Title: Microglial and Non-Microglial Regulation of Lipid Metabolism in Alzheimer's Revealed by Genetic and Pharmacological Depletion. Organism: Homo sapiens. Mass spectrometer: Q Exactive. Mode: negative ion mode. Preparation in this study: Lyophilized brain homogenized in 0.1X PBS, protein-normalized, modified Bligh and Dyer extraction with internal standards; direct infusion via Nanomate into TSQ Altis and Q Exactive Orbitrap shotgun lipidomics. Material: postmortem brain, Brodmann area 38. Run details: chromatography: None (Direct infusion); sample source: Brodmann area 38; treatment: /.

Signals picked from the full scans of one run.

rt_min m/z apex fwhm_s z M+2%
2.32 790.529 3.1e6 3 - -
2.32 700.521 4.7e5 5 1 -
2.32 727.540 4.1e5 5 - -
2.32 744.548 4.1e5 5 - -
2.32 764.517 3.8e5 5 - -
2.32 792.544 3.6e5 4 - -
2.32 742.532 3.5e5 5 - -
2.32 722.507 3.0e5 4 - -
2.32 701.506 2.3e5 34 - -
2.32 752.543 2.0e5 7 - -
2.33 777.557 4.4e5 5 - -
2.33 753.989 2.9e5 5 2 -
2.33 752.553 1.7e5 6 - -
2.34 728.554 2.1e5 9 - -
2.35 810.556 3.8e5 6 - -
2.35 598.491 1.0e6 13 1 30
2.35 564.530 5.8e5 8 - -
2.35 602.504 5.4e5 10 - -
2.35 575.439 4.6e5 15 - -
2.35 586.491 3.7e5 10 - -
2.35 841.570 3.6e5 23 - -
2.35 919.629 3.5e5 12 - -
2.35 682.584 3.4e5 9 - -
2.35 628.538 3.4e5 11 1 -
2.35 769.527 2.4e5 3 - -
2.35 572.476 1.9e5 5 - -
2.35 941.796 1.7e5 5 - -
2.36 748.478 5.3e5 13 - -
2.36 564.274 3.0e5 5 - -
2.36 796.504 2.6e5 13 - -
2.36 905.649 2.1e5 8 - -
2.37 973.775 3.6e5 15 1 -
2.42 709.434 6.1e5 25 - -
2.49 753.487 4.3e5 3 1 -
2.49 810.557 3.4e5 6 - -
2.49 768.538 2.9e5 5 - -
2.49 797.044 2.8e5 7 - -
2.49 728.553 2.6e5 3 - -
2.49 675.441 2.5e5 6 - -
2.49 731.499 1.9e5 3 - -
